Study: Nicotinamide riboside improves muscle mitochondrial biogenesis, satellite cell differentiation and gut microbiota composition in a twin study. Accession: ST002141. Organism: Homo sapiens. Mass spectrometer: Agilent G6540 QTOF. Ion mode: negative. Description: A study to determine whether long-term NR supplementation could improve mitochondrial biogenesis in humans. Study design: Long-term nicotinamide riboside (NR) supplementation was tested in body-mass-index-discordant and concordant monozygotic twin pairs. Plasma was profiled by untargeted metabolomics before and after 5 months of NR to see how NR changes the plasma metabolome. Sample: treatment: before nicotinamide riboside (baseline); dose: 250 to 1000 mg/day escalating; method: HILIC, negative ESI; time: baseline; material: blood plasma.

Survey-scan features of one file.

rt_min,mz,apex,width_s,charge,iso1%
12.01,857.009,9.3e2,11,-,-
12.01,845.001,9.1e2,5,-,-
12.01,905.006,8.9e2,30,-,-
12.02,228.992,1.3e3,45,-,-
12.02,394.995,1.1e3,6,-,-
12.02,726.999,1.1e3,4,-,-
12.03,581.000,1.2e3,22,-,-
12.03,608.995,1.2e3,6,-,-
12.03,607.005,1.1e3,5,-,-
12.03,414.993,1.1e3,8,-,-
12.03,735.005,1.1e3,15,-,-
12.03,899.002,9.8e2,15,-,-
12.04,556.996,1.3e3,34,-,-
12.04,372.998,1.3e3,17,-,-
12.04,366.995,1.2e3,6,-,-
12.04,619.003,1.2e3,27,-,-
12.04,334.991,1.1e3,5,-,-
12.04,723.002,1.1e3,23,-,-
12.04,789.003,1.1e3,45,-,-
12.04,931.009,8.8e2,25,-,-
12.04,925.009,8.4e2,9,-,-
12.05,661.003,1.2e3,45,-,-
12.05,328.997,1.0e3,9,-,-
12.05,310.994,1.0e3,11,-,-
12.05,286.987,1.0e3,5,-,-
12.05,316.987,1.0e3,6,-,-
12.05,784.997,8.5e2,20,-,-
12.06,410.993,1.3e3,20,-,-
12.06,623.004,1.2e3,5,-,-
12.06,298.995,1.2e3,29,-,-
12.06,386.990,1.2e3,7,-,-
12.06,647.002,1.1e3,11,-,-
12.07,497.003,1.1e3,6,-,-
12.07,751.004,1.1e3,29,-,-
12.07,937.004,1.0e3,11,-,-
12.07,739.008,9.8e2,8,-,-
12.07,939.008,9.3e2,48,-,-
12.07,1053.016,9.0e2,6,-,-
12.08,306.992,1.1e3,6,-,-
12.08,779.004,1.1e3,41,-,-
12.08,702.992,9.9e2,5,-,-
12.08,266.990,8.8e2,9,-,-
12.08,176.998,8.3e2,2,-,-
12.09,348.994,1.3e3,32,-,-
12.09,512.994,1.2e3,3,-,-
12.09,829.005,1.1e3,76,-,-
12.09,729.000,1.1e3,23,-,-
12.09,698.996,1.0e3,7,-,-
12.09,857.001,1.0e3,6,-,-
12.09,895.014,9.5e2,5,-,-
12.09,709.007,9.4e2,5,-,-
12.09,758.997,8.8e2,5,-,-
12.09,885.003,8.4e2,7,-,-
12.10,583.003,1.1e3,7,-,-
12.10,190.995,9.6e2,4,-,-
12.11,486.993,1.3e3,11,-,-
12.11,765.003,1.1e3,35,-,-
12.11,743.004,9.0e2,17,-,-
12.12,360.995,1.3e3,4,-,-
12.12,663.004,1.1e3,6,-,-
12.12,881.007,9.7e2,15,-,-
12.12,246.982,9.6e2,18,-,-
12.12,282.995,9.2e2,6,-,-
12.13,734.996,1.2e3,4,-,-
12.13,364.992,1.1e3,20,-,-
12.13,711.000,1.0e3,17,-,-
12.13,572.992,1.0e3,3,-,-
12.14,430.998,1.3e3,13,-,-
12.14,562.994,1.2e3,3,-,-
12.14,626.993,1.1e3,9,-,-
12.14,280.985,1.1e3,12,-,-
12.14,795.010,1.1e3,5,-,-
12.14,811.006,9.0e2,19,-,-
12.15,508.993,1.3e3,30,-,-
12.15,402.997,1.2e3,18,-,-
12.15,576.996,1.2e3,12,-,-
12.15,655.005,1.1e3,6,-,-
12.15,623.000,1.0e3,12,-,-
12.15,254.990,8.7e2,6,-,-
12.16,586.999,1.3e3,9,-,-
12.16,542.998,1.2e3,23,-,-
12.16,510.997,1.2e3,32,-,-
12.16,744.998,9.7e2,4,-,-
12.16,951.009,8.6e2,16,-,-
12.17,771.010,1.3e3,20,-,-
12.17,388.992,1.3e3,6,-,-
12.17,574.995,1.2e3,13,-,-
12.17,558.997,1.1e3,18,-,-
12.17,328.990,1.0e3,16,-,-
12.17,857.011,1.0e3,5,-,-
12.17,849.010,9.6e2,24,-,-
12.17,787.009,8.9e2,15,-,-
12.17,260.997,8.9e2,12,-,-
12.18,386.994,1.3e3,9,-,-
12.18,535.004,1.2e3,6,-,-
12.18,651.001,1.2e3,10,1,42
12.18,689.003,1.1e3,42,-,-
12.18,544.997,1.1e3,7,-,-
12.18,563.003,1.0e3,7,-,-
12.18,851.004,1.0e3,53,-,-
12.18,647.005,1.0e3,7,-,-
12.18,756.997,9.5e2,9,-,-
12.19,579.000,1.2e3,28,-,-
12.19,673.001,1.2e3,19,-,-
12.19,418.989,1.2e3,4,-,-
12.19,561.000,1.2e3,12,-,-
12.19,346.998,1.1e3,8,-,-
12.19,498.992,1.1e3,3,-,-
12.19,819.004,9.8e2,19,-,-
12.19,985.012,9.1e2,13,-,-
12.19,291.006,9.0e2,9,-,-
12.19,274.977,8.9e2,8,-,-
12.19,288.994,8.4e2,12,-,-
12.20,717.010,1.2e3,10,-,-
12.20,663.003,9.9e2,4,-,-
12.21,572.992,1.2e3,7,-,-
12.21,436.991,1.1e3,4,-,-
12.21,747.003,1.0e3,29,-,-
12.21,837.011,8.4e2,7,-,-
12.22,535.000,1.2e3,5,-,-
12.22,608.998,1.1e3,17,-,-
12.22,291.000,1.0e3,4,-,-
12.22,845.001,1.0e3,16,-,-
12.23,1073.010,8.3e2,22,-,-
12.24,354.996,1.3e3,8,-,-
12.24,602.992,1.1e3,6,-,-
12.24,983.005,8.7e2,40,-,-
12.24,901.013,8.3e2,10,-,-
12.25,306.997,1.3e3,18,-,-
12.25,771.014,1.0e3,4,-,-
12.26,610.993,1.2e3,6,-,-
12.26,959.017,9.5e2,4,-,-
12.26,919.002,9.3e2,8,-,-
12.26,779.002,8.6e2,12,-,-
12.26,1021.008,8.4e2,12,-,-
12.27,388.997,1.1e3,12,-,-
12.27,286.986,9.3e2,5,-,-
12.27,742.994,9.1e2,9,-,-
12.28,256.990,1.2e3,12,-,-
12.28,696.996,9.8e2,20,-,-
12.29,587.005,1.3e3,4,-,-
12.29,346.993,1.2e3,9,-,-
12.29,494.997,1.2e3,28,-,-
12.29,236.980,1.1e3,18,-,-
12.29,729.004,1.1e3,11,-,-
12.29,305.000,9.6e2,4,-,-
12.29,240.991,9.5e2,15,-,-
12.29,293.175,9.2e2,7,-,-
12.29,881.006,8.3e2,8,-,-
12.30,478.998,1.2e3,6,-,-
12.30,246.994,1.1e3,6,-,-
12.30,634.999,1.1e3,6,-,-
12.30,642.996,1.1e3,12,-,-
12.30,364.996,1.0e3,7,-,-
12.30,869.005,8.8e2,9,-,-
12.31,404.996,1.2e3,12,-,-
12.31,743.007,9.7e2,5,-,-
12.31,848.999,9.0e2,6,-,-
12.32,366.999,1.3e3,13,-,-
12.32,871.011,1.2e3,10,-,-
12.32,829.011,8.6e2,6,-,-
12.32,765.005,8.3e2,12,-,-
12.33,735.001,9.4e2,15,-,-
12.33,887.009,8.3e2,23,-,-
12.34,448.994,1.3e3,11,-,-
12.34,614.995,1.2e3,18,-,-
12.34,741.007,1.1e3,30,-,-
12.34,589.000,1.1e3,10,-,-
12.34,288.999,9.0e2,10,-,-
12.34,857.001,8.8e2,8,-,-
12.34,863.006,8.6e2,29,-,-
12.35,310.992,8.4e2,12,-,-
12.35,878.999,8.3e2,10,-,-
12.36,657.000,1.2e3,27,-,-
12.36,536.995,1.1e3,6,-,-
12.36,738.995,1.1e3,10,-,-
12.36,748.998,1.0e3,7,-,-
12.36,685.005,1.0e3,8,-,-
12.36,827.012,1.0e3,7,-,-
12.36,813.002,9.4e2,20,-,-
12.38,246.984,1.0e3,6,-,-
12.38,254.988,8.9e2,7,-,-
12.38,717.008,8.3e2,5,-,-
12.40,506.993,1.3e3,4,-,-
12.40,715.003,9.8e2,26,-,-
12.40,828.999,8.7e2,5,-,-
12.41,322.991,1.2e3,4,-,-
12.41,497.001,1.2e3,9,-,-
12.41,765.010,8.7e2,4,-,-
12.42,579.004,1.1e3,9,-,-
12.42,289.003,8.5e2,4,-,-
12.43,507.001,1.1e3,3,-,-
12.43,444.992,1.1e3,6,-,-
12.43,310.997,9.6e2,9,-,-
12.44,871.002,8.6e2,7,-,-
12.45,304.994,1.1e3,7,-,-
12.45,320.996,9.5e2,4,-,-
12.46,746.997,8.6e2,4,-,-
